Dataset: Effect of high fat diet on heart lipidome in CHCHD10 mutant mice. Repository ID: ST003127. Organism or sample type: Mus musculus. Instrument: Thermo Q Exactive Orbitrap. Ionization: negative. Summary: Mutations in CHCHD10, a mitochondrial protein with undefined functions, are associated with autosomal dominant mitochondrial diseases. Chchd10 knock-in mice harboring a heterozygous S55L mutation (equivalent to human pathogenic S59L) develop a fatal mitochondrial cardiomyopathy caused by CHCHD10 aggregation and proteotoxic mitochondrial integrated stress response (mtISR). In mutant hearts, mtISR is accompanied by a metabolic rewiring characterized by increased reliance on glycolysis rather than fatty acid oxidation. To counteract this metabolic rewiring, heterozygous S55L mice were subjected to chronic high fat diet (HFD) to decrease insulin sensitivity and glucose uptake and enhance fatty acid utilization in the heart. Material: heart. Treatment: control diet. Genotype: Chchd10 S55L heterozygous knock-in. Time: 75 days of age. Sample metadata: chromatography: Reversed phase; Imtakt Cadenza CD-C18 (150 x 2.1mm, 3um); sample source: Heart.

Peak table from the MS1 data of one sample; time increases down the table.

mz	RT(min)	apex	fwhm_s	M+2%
764.2918	6.34	8.2e4	9	-
521.2835	6.34	6.0e4	7	-
973.6268	6.36	6.2e5	7	15
980.6707	6.36	5.6e5	7	13
1048.6582	6.36	2.0e5	6	-
696.3038	6.36	1.2e5	10	-
1065.6458	6.36	1.0e5	5	-
928.0876	6.36	7.7e4	6	-
624.3049	6.36	6.4e4	7	-
947.6110	6.38	1.8e5	8	-
1041.6143	6.38	1.7e5	7	-
255.2321	6.38	9.8e4	8	-
593.2070	6.38	7.9e4	7	-
953.5619	6.38	7.2e4	12	-
1109.6014	6.38	6.7e4	5	-
690.0045	6.38	5.4e4	14	-
905.5645	6.40	5.9e5	7	17
588.2533	6.40	4.5e5	8	-
927.5465	6.40	3.4e5	7	15
550.2562	6.40	2.6e5	8	-
582.2363	6.40	2.0e5	8	-
536.2384	6.40	2.0e5	7	-
510.2371	6.40	1.7e5	8	-
650.2239	6.40	1.3e5	8	-
605.2452	6.40	1.1e5	8	-
552.2033	6.40	1.0e5	8	41
604.2274	6.40	1.0e5	7	-
995.5340	6.40	9.7e4	6	-
553.2299	6.40	7.3e4	8	-
1058.6013	6.40	7.2e4	9	-
512.2337	6.40	7.0e4	8	-
1015.5983	6.40	5.9e4	7	-
516.2489	6.40	5.4e4	6	-
622.1915	6.40	5.4e4	6	-
665.1894	6.40	5.3e4	6	-
572.2372	6.42	1.9e5	8	-
656.2407	6.42	1.6e5	8	-
672.2148	6.42	5.8e4	6	-
640.2251	6.42	5.1e4	6	-
718.2125	6.42	5.1e4	7	-
620.1904	6.42	5.1e4	7	-
600.2087	6.42	4.9e4	6	-
608.3569	6.46	2.4e5	8	-
295.2277	6.46	1.9e5	9	-
938.6242	6.48	3.8e5	7	-
393.2414	6.48	2.4e5	9	-
960.6056	6.48	2.4e5	7	-
638.3050	6.48	1.2e5	6	-
637.2870	6.48	1.1e5	8	-
395.2472	6.48	8.8e4	10	-
584.3587	6.48	8.3e4	6	-
1074.6728	6.48	6.5e4	7	-
705.2746	6.48	5.6e4	5	-
699.2502	6.48	5.1e4	6	-
993.6655	6.50	5.8e5	6	16
583.3148	6.50	3.3e5	8	-
615.2957	6.50	2.7e5	8	-
1006.6865	6.50	2.3e5	9	-
605.2967	6.50	1.9e5	7	-
489.2769	6.50	1.5e5	8	-
689.3003	6.50	1.5e5	9	-
582.3416	6.50	1.3e5	9	-
1078.6419	6.50	1.1e5	3	-
1013.7301	6.50	1.1e5	9	-
574.3168	6.50	9.7e4	9	-
586.2892	6.50	9.2e4	6	-
630.2621	6.50	9.2e4	8	-
288.2920	6.50	8.6e4	7	-
1009.6411	6.50	7.7e4	6	-
1084.5985	6.50	7.2e4	8	-
329.0468	6.50	6.8e4	6	-
673.2835	6.50	6.7e4	6	-
549.3087	6.50	6.3e4	7	-
653.2507	6.50	5.8e4	6	-
621.3129	6.52	4.7e5	9	6
543.2964	6.52	2.1e5	8	40
447.0922	6.52	1.9e5	8	-
569.2980	6.52	1.9e5	10	-
401.0864	6.52	1.7e5	8	-
608.2524	6.52	1.6e5	10	-
970.6764	6.52	1.6e5	5	-
931.5794	6.52	1.6e5	9	-
552.3187	6.52	1.4e5	8	-
585.2621	6.52	1.3e5	8	-
1054.6074	6.52	1.2e5	7	-
1061.6518	6.52	9.6e4	6	-
611.2846	6.52	9.2e4	6	-
633.2684	6.52	8.0e4	6	-
483.3251	6.52	7.8e4	8	-
587.2640	6.52	5.8e4	6	-
306.0766	6.52	5.8e4	7	-
473.2826	6.52	5.7e4	9	-
623.2179	6.52	5.2e4	18	-
563.2720	6.54	5.0e5	8	-
626.2657	6.54	1.3e5	7	-
999.6422	6.54	1.3e5	6	-
631.2594	6.54	9.9e4	7	-
439.2733	6.54	8.9e4	7	-
1071.5967	6.54	7.8e4	7	-
1047.5641	6.54	6.9e4	5	-
626.2254	6.54	6.4e4	9	-
957.5938	6.56	5.1e5	6	-
592.3621	6.56	4.3e5	9	-
614.2686	6.56	3.2e5	12	-
979.5769	6.56	3.1e5	7	-
576.2713	6.56	2.6e5	9	-
562.2539	6.56	1.9e5	7	-
536.2528	6.56	1.5e5	10	-
598.2529	6.56	1.3e5	8	-
578.2187	6.56	1.1e5	7	-
682.2559	6.56	1.0e5	7	-
963.6319	6.56	7.8e4	6	-
281.2481	6.56	7.6e4	7	-
1078.6150	6.58	2.4e5	7	-
676.2392	6.58	9.4e4	10	-
619.2221	6.58	9.0e4	10	-
504.3097	6.58	7.8e4	8	-
1116.5773	6.58	7.5e4	7	-
1100.6033	6.60	4.0e5	7	22
1107.6472	6.60	3.9e5	7	21
231.9315	6.60	2.6e5	34	-
1085.6647	6.60	2.5e5	7	-
592.3249	6.60	1.8e5	11	-
464.3148	6.60	1.5e5	8	-
957.6342	6.60	8.5e4	6	-
465.3182	6.60	7.8e4	5	-
725.2661	6.60	7.3e4	12	-
579.2459	6.60	7.2e4	10	-
683.2811	6.62	2.5e5	13	-
719.2795	6.62	2.5e5	9	-
698.2391	6.62	1.7e5	11	-
599.7068	6.62	9.0e4	7	-
663.2899	6.62	8.3e4	7	-
819.2552	6.62	7.7e4	9	-
1120.6678	6.62	6.6e4	7	-
1185.5774	6.62	6.0e4	6	-
1237.6006	6.62	5.9e4	7	-
697.3571	6.62	5.2e4	13	-
735.2958	6.64	6.3e5	9	-
684.2987	6.64	5.8e5	9	9
1221.6291	6.64	4.3e5	7	20
657.2796	6.64	3.4e5	8	27
729.2789	6.64	2.9e5	9	-
699.2443	6.64	1.7e5	9	56
803.2833	6.64	1.6e5	11	-
751.2691	6.64	1.4e5	9	-
1078.6632	6.64	1.2e5	5	-
1168.5899	6.64	1.1e5	8	-
752.2866	6.64	1.0e5	12	-
766.2266	6.64	1.0e5	7	-
568.3251	6.64	8.9e4	6	-
248.9216	6.64	7.8e4	12	-
598.9418	6.64	7.6e4	7	-
1289.6174	6.64	7.4e4	5	-
700.2728	6.64	6.5e4	9	-
688.2088	6.64	6.2e4	7	-
820.2698	6.64	6.1e4	6	-
742.2564	6.64	5.8e4	6	-
942.1035	6.64	5.3e4	7	-
797.2660	6.66	1.2e5	9	-
767.2334	6.66	8.3e4	11	-
1124.6268	6.66	7.4e4	7	-
695.4285	6.66	7.2e4	6	-
395.2568	6.66	7.0e4	11	-
769.2347	6.66	6.9e4	7	-
514.3067	6.66	5.3e4	7	-
787.2675	6.66	5.3e4	8	-
769.2739	6.66	5.2e4	6	-
689.2130	6.66	5.1e4	7	-
459.2945	6.67	6.3e4	19	-
871.2699	6.67	5.0e4	8	-
681.2968	6.69	4.0e5	8	-
671.2677	6.69	2.3e5	8	31
595.3195	6.69	1.4e5	9	-
346.0559	6.71	5.3e4	63	-
609.2780	6.71	5.2e4	11	-
537.3204	6.71	5.2e4	7	-
390.2687	6.75	6.0e5	7	4
550.3520	6.75	2.8e5	8	-
621.3353	6.77	4.5e5	11	-
504.3101	6.77	2.2e5	12	-
594.3411	6.77	1.1e5	10	-
543.3417	6.77	5.7e4	7	-
689.3250	6.77	5.0e4	7	-
622.3366	6.79	3.1e5	10	-
571.3372	6.79	9.8e4	7	-
690.3239	6.79	6.3e4	8	-
494.3264	6.79	5.4e4	8	-
580.3625	6.87	1.5e5	10	-
620.3574	6.87	7.2e4	10	-
918.9908	6.87	5.2e4	7	-
521.2615	6.91	4.2e5	8	4
552.3677	6.91	3.6e5	10	5
572.2589	6.91	3.3e5	8	6
873.5751	6.91	1.5e5	7	16
534.2612	6.91	1.5e5	10	-
494.2425	6.91	1.4e5	8	30
556.2433	6.91	1.4e5	8	-
566.2419	6.91	1.3e5	10	-
895.5570	6.91	1.3e5	7	-
640.2468	6.91	1.2e5	8	-
589.2506	6.91	1.0e5	10	-
579.2922	6.91	8.4e4	8	-
588.2329	6.91	7.8e4	7	-
536.2084	6.91	6.0e4	8	53
562.2285	6.91	5.6e4	16	35
624.2299	6.91	5.2e4	8	-
537.2354	6.91	5.0e4	8	-
634.2294	6.93	1.0e5	8	-
520.2449	6.93	8.9e4	10	-
956.1213	6.93	5.7e4	6	-
472.3650	6.99	5.0e4	10	-
283.2645	7.01	8.1e4	10	-
547.2778	7.05	2.4e5	10	-
534.2820	7.05	1.0e5	10	-
582.2594	7.05	9.5e4	8	-
592.2583	7.05	7.0e4	10	-
530.2870	7.07	5.7e5	10	6
598.2749	7.07	2.0e5	10	7
438.3004	7.07	1.8e5	8	-
309.2803	7.07	1.2e5	10	-
498.3807	7.07	9.8e4	8	-
560.2772	7.07	9.0e4	8	-
520.2584	7.07	8.0e4	10	-
666.2627	7.07	7.1e4	10	-
546.2612	7.07	6.8e4	10	-
615.2659	7.07	6.1e4	10	-
925.6076	7.07	5.5e4	7	-
614.2487	7.07	4.9e4	8	-
492.3104	7.16	9.8e4	10	-
271.2283	7.16	9.7e4	10	-
636.3508	7.18	2.6e5	10	-
585.3529	7.18	1.5e5	10	6
508.3418	7.18	6.3e4	10	-
620.3351	7.18	5.9e4	10	-
653.3423	7.18	5.2e4	10	-
464.3163	7.20	1.6e5	9	6
704.3382	7.20	9.5e4	10	7
558.3344	7.20	6.3e4	11	38
550.3178	7.22	2.4e5	9	5
523.2987	7.22	9.5e4	9	-
594.3790	7.26	1.4e5	9	8
613.3370	7.26	1.0e5	7	-
437.2682	7.26	5.5e4	23	-
626.3489	7.32	5.1e4	10	-
371.2920	7.32	4.9e4	7	-
642.3628	7.38	5.2e4	7	-
789.3134	7.40	8.0e4	5	-
788.2982	7.40	6.4e4	4	-
840.3127	7.40	6.0e4	5	-
688.3207	7.42	2.6e5	16	-
772.3242	7.42	2.6e5	20	-
576.3326	7.42	2.5e5	7	-
766.3077	7.42	2.4e5	16	-
720.3111	7.42	2.1e5	16	-
549.3134	7.42	1.5e5	6	-
756.3068	7.42	1.1e5	5	-
705.3106	7.42	8.9e4	17	-
706.3432	7.42	6.8e4	19	-
698.3200	7.44	5.3e5	13	-
608.3564	7.44	5.3e5	9	-
297.2433	7.44	4.8e5	8	-
1176.7000	7.44	3.6e5	12	-
714.2924	7.44	2.2e5	15	-
627.3272	7.44	1.9e5	8	-
1191.6465	7.44	1.6e5	9	-
718.2893	7.44	1.6e5	13	-
612.3879	7.44	1.5e5	12	-
513.3369	7.44	1.4e5	8	-
1295.6887	7.44	1.4e5	13	-
1245.6903	7.44	1.3e5	12	-
1217.6701	7.44	1.1e5	13	-
782.2793	7.44	1.0e5	16	-
755.2970	7.44	9.6e4	15	-
1258.6302	7.44	9.1e4	12	-
639.3591	7.44	5.6e4	6	-
568.3990	7.46	5.8e5	12	-
568.7134	7.46	1.5e5	10	-
717.2940	7.46	1.5e5	13	-
1084.6980	7.46	9.5e4	10	-
1465.9676	7.48	4.4e5	37	-
1081.6969	7.48	4.2e5	10	45
1175.6871	7.48	2.6e5	10	-
1221.6817	7.48	2.1e5	12	-
568.0001	7.48	1.9e5	8	-
1289.6702	7.48	1.2e5	8	-
668.2869	7.48	9.4e4	13	-
309.1708	7.48	5.7e4	10	-
367.2640	7.48	5.4e4	12	-
293.1758	7.50	2.8e5	14	-
1143.6950	7.50	2.7e5	12	34
1003.6724	7.50	2.1e5	9	-
283.2638	7.50	1.5e5	9	-
1190.6432	7.50	1.4e5	9	-
654.3201	7.50	5.4e4	9	-
652.3236	7.52	6.3e5	13	-
1149.6848	7.52	2.3e5	12	47
699.3243	7.52	2.2e5	12	-
682.3424	7.52	1.6e5	12	-
271.2278	7.52	1.5e5	9	-
1095.7367	7.52	1.1e5	8	-
650.9507	7.52	5.8e4	12	-
1227.7011	7.54	4.1e5	13	36
716.2922	7.54	2.8e5	15	-
713.2849	7.54	2.8e5	13	-
1177.7022	7.54	2.2e5	12	-
709.4412	7.54	1.5e5	15	-
1243.6734	7.54	1.5e5	12	-
1211.6828	7.54	1.4e5	8	-
1117.7409	7.54	1.4e5	5	-
781.2733	7.54	1.1e5	15	-
221.1543	7.54	8.7e4	8	-
709.2901	7.54	7.0e4	12	-
626.3202	7.55	3.5e5	16	-
628.3167	7.55	1.5e5	16	-
694.3074	7.55	1.4e5	11	-
611.3680	7.55	8.1e4	14	-
738.2755	7.55	7.6e4	17	-
294.1789	7.55	7.3e4	16	-
678.2915	7.55	6.3e4	6	-
715.3107	7.55	6.2e4	6	-
653.3418	7.57	4.9e5	16	-
506.3242	7.57	1.1e5	6	-
767.3116	7.57	9.6e4	15	-
662.3650	7.57	9.1e4	10	-
655.3949	7.57	6.6e4	5	-
710.2891	7.57	5.6e4	8	-
1166.6727	7.57	5.5e4	8	-
1296.6864	7.57	5.1e4	7	-
721.3279	7.59	2.0e5	9	-
834.2952	7.59	1.0e5	17	-
788.2985	7.59	1.0e5	11	-
789.3136	7.59	9.7e4	9	-
756.3081	7.59	8.8e4	7	-
773.3286	7.59	8.7e4	17	-
643.3120	7.59	6.5e4	11	-
669.3150	7.59	6.2e4	9	-
840.3121	7.59	6.1e4	9	-
557.1085	7.61	5.0e5	8	15
603.1138	7.61	1.4e5	8	-
513.0639	7.61	1.2e5	7	-
670.3310	7.61	5.1e4	8	-
620.1044	7.63	3.6e5	8	14
593.0849	7.63	7.4e4	8	62
671.1010	7.63	5.3e4	6	-
450.2992	7.65	1.7e5	11	-
577.3258	7.69	5.0e4	6	-
575.3292	7.71	1.2e5	9	-
602.3483	7.73	3.9e5	8	4
1088.6511	7.73	6.1e4	6	-
564.3320	7.73	6.0e4	11	-
984.1507	7.75	1.3e5	7	-
668.2557	7.75	1.1e5	15	-
1041.5675	7.75	1.0e5	12	-
623.2438	7.75	9.3e4	16	-
594.2902	7.75	8.9e4	12	-
1506.9677	7.75	7.9e4	7	-
694.2266	7.75	7.5e4	12	-
1139.6484	7.75	7.3e4	9	-
689.3767	7.75	5.1e4	13	-
999.5827	7.77	3.3e5	9	26
544.2801	7.77	1.8e5	9	-
1071.6608	7.77	1.7e5	12	-
1069.5886	7.77	1.6e5	12	-
650.2236	7.77	1.4e5	5	-
1082.5879	7.77	1.4e5	12	-
1113.5659	7.77	1.2e5	10	-
1495.8572	7.77	1.2e5	6	-
1485.9916	7.77	1.2e5	6	-
1082.5275	7.77	1.1e5	9	-
570.2792	7.77	1.1e5	9	-
607.1713	7.77	9.5e4	10	-
1136.5678	7.77	9.1e4	12	-
236.1051	7.77	7.6e4	7	-
583.2372	7.77	6.5e4	9	-
1498.8653	7.77	6.3e4	5	-
1051.5956	7.79	6.1e5	9	17
1442.9424	7.79	5.7e5	7	33
610.2673	7.79	5.2e5	13	8
1486.9068	7.79	3.5e5	9	34
678.2556	7.79	2.9e5	13	-
231.9315	7.79	2.7e5	15	-
564.2878	7.79	2.1e5	6	-
1045.5796	7.79	1.8e5	9	-
543.3050	7.79	1.7e5	9	-
1067.5701	7.79	1.6e5	9	-
667.3944	7.79	1.5e5	7	-
672.3368	7.79	1.4e5	8	-
1480.8936	7.79	1.3e5	9	-
1059.6021	7.79	1.2e5	9	-
685.2755	7.79	1.2e5	13	-
1005.5905	7.79	1.1e5	7	-
627.2577	7.79	1.1e5	13	-
608.1778	7.79	9.9e4	6	-
1025.5977	7.79	9.2e4	7	-
689.2247	7.79	8.1e4	7	-
621.2375	7.81	4.6e5	9	-
283.2633	7.81	3.2e5	9	-
580.2345	7.81	2.7e5	12	40
538.2680	7.83	5.7e5	14	27
